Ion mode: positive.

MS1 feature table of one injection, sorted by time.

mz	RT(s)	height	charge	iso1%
527.534	894	8.1e0	-	-
144.986	895	2.5e1	-	-
286.917	895	2.1e1	-	-
634.643	895	1.9e1	-	-
591.581	895	1.3e1	-	-
520.491	896	2.6e1	-	-
660.634	896	1.5e1	-	-
579.581	896	1.5e1	-	-
684.137	896	9.1e0	-	-
113.523	896	8.1e0	-	-
485.301	896	3.5e1	-	-
534.515	896	2.3e1	-	-
580.218	896	2.0e1	-	-
608.621	896	1.5e1	-	-
338.333	896	1.5e1	-	-
337.285	897	2.6e1	-	-
506.481	897	1.9e1	-	-
639.156	897	1.7e1	-	-
302.983	897	3.2e1	-	-
670.646	897	1.5e1	-	-
110.976	897	1.1e1	-	-
467.287	898	5.3e1	-	-
101.513	898	2.4e1	-	-
166.000	898	2.1e1	-	-
548.528	898	1.9e1	-	-
156.998	898	1.5e1	-	-
541.208	898	5.3e1	-	-
178.994	898	9.1e0	-	-
508.496	899	2.7e1	-	-
376.326	899	2.7e1	-	-
263.246	899	2.0e1	-	-
687.143	899	1.4e1	-	-
540.204	899	9.1e0	-	-
141.962	900	2.7e1	-	-
508.274	900	2.5e1	-	-
138.983	900	2.1e1	-	-
336.335	900	5.0e1	-	-
606.602	900	2.5e1	-	-
339.171	900	2.4e1	-	-
578.562	900	2.3e1	-	-
102.130	900	1.9e1	-	-
241.898	900	1.8e1	-	-
664.683	900	1.4e1	-	-
661.645	900	1.2e1	-	-
522.514	901	3.0e1	-	-
449.279	901	3.4e1	-	-
510.501	901	2.9e1	-	-
538.542	901	2.6e1	-	-
524.512	901	2.1e1	-	-
632.617	901	1.7e1	-	-
514.547	901	1.1e1	-	-
145.962	902	4.1e1	-	-
543.214	902	3.1e1	-	-
304.991	902	1.3e1	-	-
223.996	902	4.8e1	-	-
100.962	902	2.1e1	-	-
576.574	902	2.0e1	-	-
156.997	902	1.9e1	-	-
453.800	902	1.8e1	-	-
511.521	902	1.7e1	-	-
660.650	902	1.3e1	-	-
273.170	902	1.1e1	-	-
154.967	902	1.1e1	-	-
101.511	903	3.4e1	-	-
594.588	903	2.1e1	-	-
662.678	903	1.9e1	-	-
337.280	903	1.8e1	-	-
512.519	903	1.8e1	-	-
593.580	903	1.6e1	-	-
676.690	903	1.3e1	-	-
687.681	903	1.2e1	-	-
639.676	903	1.2e1	-	-
125.973	903	9.7e0	-	-
166.000	903	2.9e1	-	-
494.490	903	2.5e1	-	-
540.548	903	1.9e1	-	-
588.556	903	1.9e1	-	-
124.970	903	8.1e0	-	-
137.974	904	1.4e1	-	-
117.965	904	2.7e1	-	-
582.619	904	2.3e1	-	-
634.625	904	2.3e1	-	-
635.635	904	1.6e1	-	-
609.615	904	9.9e0	-	-
291.273	905	2.6e1	-	-
256.924	905	1.9e1	-	-
568.588	905	1.8e1	-	-
562.548	905	2.0e1	-	-
542.227	905	1.6e1	-	-
113.521	905	1.1e1	-	-
246.885	905	1.0e1	-	-
927.264	905	8.1e0	-	-
495.482	905	8.1e0	-	-
115.972	906	4.4e1	-	-
286.920	906	2.5e1	-	-
146.980	906	1.3e1	-	-
315.289	906	9.1e0	-	-
594.603	906	3.7e1	-	-
467.284	906	3.5e1	-	-
165.995	906	3.4e1	-	-
560.522	906	2.1e1	-	-
604.585	906	1.9e1	-	-
244.889	906	1.7e1	-	-
586.532	906	1.1e1	-	-
447.264	907	2.3e1	-	-
103.961	907	1.4e1	-	-
498.522	907	1.3e1	-	-
331.294	907	1.0e1	-	-
508.503	907	2.8e1	-	-
564.571	907	2.7e1	-	-
114.018	907	2.5e1	-	-
540.559	907	2.4e1	-	-
638.660	907	2.0e1	-	-
610.633	907	1.9e1	-	-
494.825	907	1.6e1	-	-
687.160	907	1.2e1	-	-
101.512	908	4.1e1	-	-
114.021	908	2.6e1	-	-
549.529	908	2.3e1	-	-
112.975	908	2.1e1	-	-
650.662	908	2.1e1	-	-
167.995	908	1.3e1	-	-
570.487	908	1.5e1	-	-
270.292	908	1.1e1	-	-
510.507	909	2.9e1	-	-
620.617	909	2.7e1	-	-
543.200	909	2.2e1	-	-
558.513	909	1.5e1	-	-
178.995	909	1.0e1	-	-
245.892	910	4.6e1	-	-
538.547	910	3.5e1	-	-
588.565	910	3.3e1	-	-
453.793	910	2.9e1	-	-
508.490	910	2.5e1	-	-
506.491	910	2.2e1	-	-
539.211	910	1.6e1	-	-
381.214	910	1.5e1	-	-
583.602	910	1.4e1	-	-
623.655	910	1.3e1	-	-
507.482	910	1.2e1	-	-
468.477	910	1.1e1	-	-
617.578	910	9.1e0	-	-
109.522	910	9.1e0	-	-
188.987	910	8.1e0	-	-
125.975	910	8.1e0	-	-
223.993	910	4.6e1	-	-
313.908	910	2.3e1	-	-
566.582	910	2.3e1	-	-
178.995	910	1.0e1	-	-
186.989	911	5.4e1	-	-
115.970	911	4.9e1	-	-
314.285	911	4.3e1	-	-
101.014	911	3.5e1	-	-
510.502	911	3.1e1	-	-
534.506	911	2.8e1	-	-
256.920	911	2.4e1	-	-
551.551	911	2.1e1	-	-
100.961	911	1.5e1	-	-
643.146	911	8.1e0	-	-
522.507	911	3.1e1	-	-
574.540	911	2.6e1	-	-
525.535	911	2.0e1	-	-
649.657	911	1.4e1	-	-
183.969	911	1.4e1	-	-
541.214	912	5.1e1	1	34
284.922	912	4.7e1	-	-
646.630	912	2.4e1	-	-
690.704	912	1.7e1	-	-
137.972	912	1.5e1	-	-
142.994	912	3.4e1	-	-
634.638	912	3.0e1	-	-
568.595	912	2.2e1	-	-
579.581	912	2.1e1	-	-
686.670	912	1.6e1	-	-
591.264	913	5.6e1	-	-
570.494	913	1.7e1	-	-
619.606	913	1.6e1	-	-
102.133	913	1.6e1	-	-
113.974	913	1.4e1	-	-
535.521	913	1.4e1	-	-
513.515	913	1.0e1	-	-
145.962	913	5.1e1	-	-
117.964	913	2.3e1	-	-
610.631	913	2.1e1	-	-
241.894	913	1.6e1	-	-
124.968	913	1.1e1	-	-
506.477	914	1.6e1	-	-
536.527	914	3.4e1	-	-
604.586	914	2.9e1	-	-
539.553	914	2.0e1	-	-
579.573	914	1.5e1	-	-
111.913	914	1.1e1	-	-
592.590	915	3.4e1	-	-
566.575	915	3.2e1	-	-
622.635	915	3.0e1	1	63
110.022	915	2.8e1	-	-
567.580	915	2.1e1	-	-
492.464	915	2.0e1	-	-
633.608	915	1.8e1	-	-
692.707	915	1.4e1	-	-
113.967	915	1.2e1	-	-
554.459	915	1.1e1	-	-
565.561	915	1.8e1	-	-
102.512	915	9.1e0	-	-
100.961	916	1.6e1	-	-
700.697	916	1.1e1	-	-
110.957	916	1.0e1	-	-
520.499	916	2.8e1	-	-
485.304	916	2.7e1	-	-
103.962	916	1.8e1	-	-
109.525	916	1.0e1	-	-
100.016	917	5.4e1	-	-
576.558	917	3.2e1	-	-
592.581	917	3.1e1	-	-
102.130	917	2.4e1	-	-
642.620	917	1.9e1	-	-
678.693	917	1.7e1	-	-
639.197	917	1.3e1	-	-
536.519	917	4.2e1	-	-
548.527	917	3.4e1	-	-
508.503	917	3.2e1	-	-
562.538	917	3.2e1	-	-
630.600	917	2.1e1	-	-
928.237	917	9.8e0	-	-
145.963	918	4.8e1	-	-
541.218	918	3.7e1	-	-
582.226	918	2.8e1	-	-
512.532	918	2.2e1	-	-
607.612	918	1.7e1	-	-
165.998	918	3.1e1	-	-
582.603	918	2.5e1	-	-
560.536	918	2.5e1	-	-
101.972	918	1.4e1	-	-
554.173	918	1.2e1	-	-
568.201	918	1.2e1	-	-
215.130	918	1.0e1	-	-
486.510	918	8.1e0	-	-
620.623	919	3.7e1	-	-
511.517	919	2.5e1	-	-
485.291	919	2.2e1	-	-
183.969	919	1.6e1	-	-
618.598	919	2.8e1	1	54
535.512	919	2.6e1	-	-
658.624	919	2.4e1	-	-
543.217	919	1.7e1	-	-
538.537	920	4.3e1	-	-
270.290	920	2.6e1	-	-
563.544	920	2.4e1	-	-
633.629	920	1.5e1	-	-
628.512	920	9.1e0	-	-
504.450	920	8.1e0	-	-
186.987	920	4.3e1	-	-
245.889	920	3.9e1	-	-
560.527	920	2.7e1	-	-
553.552	920	2.4e1	-	-
589.567	920	2.1e1	-	-
603.578	920	1.7e1	-	-
566.584	921	4.1e1	-	-
648.648	921	2.8e1	-	-
574.544	921	2.7e1	-	-
506.487	921	2.6e1	-	-
604.590	921	2.5e1	-	-
117.968	921	2.0e1	-	-
154.973	921	1.2e1	-	-
188.988	921	1.0e1	-	-
427.314	921	1.6e1	-	-
114.019	922	2.8e1	-	-
523.525	922	1.5e1	-	-
337.278	922	1.4e1	-	-
468.474	922	1.4e1	-	-
552.551	922	4.5e1	-	-
564.557	922	4.4e1	-	-
512.521	922	2.3e1	-	-
547.519	922	1.0e1	-	-
538.533	923	4.0e1	-	-
138.984	923	3.2e1	-	-
546.500	923	2.1e1	-	-
549.525	923	1.7e1	-	-
110.026	923	1.7e1	-	-
302.904	923	1.7e1	-	-
314.286	923	1.4e1	-	-
540.559	923	3.8e1	-	-
508.490	923	2.9e1	-	-
605.600	923	2.0e1	-	-
494.813	923	1.3e1	-	-
313.920	924	1.8e1	-	-
584.621	924	1.6e1	-	-
647.627	924	1.1e1	-	-
102.508	924	1.1e1	-	-
552.560	924	4.8e1	-	-
536.529	924	4.7e1	-	-
618.596	924	3.2e1	-	-
534.525	924	3.0e1	-	-
317.290	924	2.9e1	-	-
551.551	924	2.3e1	-	-
506.475	924	1.9e1	-	-
628.602	924	1.7e1	-	-
258.922	924	1.4e1	-	-
548.526	925	4.6e1	-	-
576.557	925	4.2e1	-	-
662.671	925	2.8e1	1	54
608.626	925	3.6e1	-	-
636.645	925	2.8e1	-	-
604.584	926	3.5e1	-	-
551.539	926	2.3e1	-	-
616.584	926	2.0e1	-	-
578.568	926	4.2e1	-	-
526.544	926	4.1e1	-	-
562.536	926	3.8e1	-	-
560.536	926	3.1e1	-	-
650.651	926	2.9e1	-	-
532.490	926	2.6e1	-	-
602.578	926	2.6e1	-	-
674.660	926	2.4e1	-	-
597.622	926	2.0e1	-	-
547.493	926	1.4e1	-	-
186.988	927	4.1e1	-	-
592.589	927	3.7e1	-	-
646.636	927	2.8e1	-	-
142.995	927	2.6e1	-	-
642.599	927	2.0e1	-	-
484.502	927	1.9e1	-	-
149.026	927	1.5e1	-	-
510.510	927	3.5e1	-	-
603.570	927	1.8e1	-	-
144.989	928	5.5e1	-	-
223.997	928	4.6e1	-	-
522.507	928	3.6e1	-	-
496.496	928	2.8e1	-	-
567.581	928	2.6e1	-	-
586.539	928	2.1e1	-	-
286.917	928	1.5e1	-	-
541.215	928	1.4e1	-	-
137.974	928	1.2e1	-	-
639.172	928	1.0e1	-	-
582.614	928	2.9e1	-	-
102.134	928	2.2e1	-	-
113.972	928	1.0e1	-	-
101.966	928	1.0e1	-	-
313.287	929	5.0e1	-	-
647.630	929	1.5e1	-	-
928.252	929	1.3e1	-	-
620.606	930	3.3e1	1	61
618.607	930	3.1e1	-	-
614.574	930	2.5e1	-	-
506.482	930	2.4e1	-	-
565.563	930	2.4e1	-	-
453.791	930	2.2e1	-	-
525.531	930	2.1e1	-	-
521.490	930	1.7e1	-	-
653.694	930	1.0e1	-	-
449.266	930	1.0e1	-	-
102.095	930	1.0e1	-	-
538.539	930	5.7e1	-	-
513.527	930	1.2e1	-	-
927.268	931	1.9e1	-	-
670.643	931	1.8e1	-	-
109.523	931	9.1e0	-	-
284.924	931	3.5e1	-	-
590.573	931	3.2e1	-	-
572.520	931	1.7e1	-	-
273.270	931	9.1e0	-	-
650.655	932	3.5e1	-	-
610.622	932	3.1e1	-	-
523.506	932	1.8e1	-	-
704.691	932	1.8e1	-	-
228.199	932	1.3e1	-	-
634.625	932	3.1e1	-	-
115.971	932	3.0e1	-	-
553.564	932	2.7e1	-	-
546.513	932	2.6e1	-	-
658.621	932	2.1e1	-	-
623.635	932	1.9e1	-	-
684.642	932	1.7e1	-	-
110.023	932	1.2e1	-	-
479.447	932	8.1e0	-	-
510.514	933	4.1e1	-	-
633.624	933	2.4e1	-	-
619.608	933	2.0e1	-	-
595.607	933	1.9e1	-	-
273.182	933	1.5e1	-	-
557.583	933	1.1e1	-	-
592.583	933	4.3e1	-	-
604.588	933	3.4e1	-	-
551.550	933	2.6e1	-	-
520.491	933	2.5e1	-	-
498.503	933	2.3e1	-	-
606.608	934	3.7e1	1	60
650.671	934	2.9e1	-	-
591.569	934	2.6e1	-	-
676.681	934	2.2e1	-	-
716.219	934	1.7e1	-	-
562.544	934	4.7e1	-	-
565.564	934	3.2e1	-	-
284.919	934	3.1e1	-	-
718.735	935	1.4e1	-	-
540.560	935	5.2e1	-	-
384.356	935	5.1e1	-	-
618.612	935	3.8e1	-	-
634.649	935	3.4e1	-	-
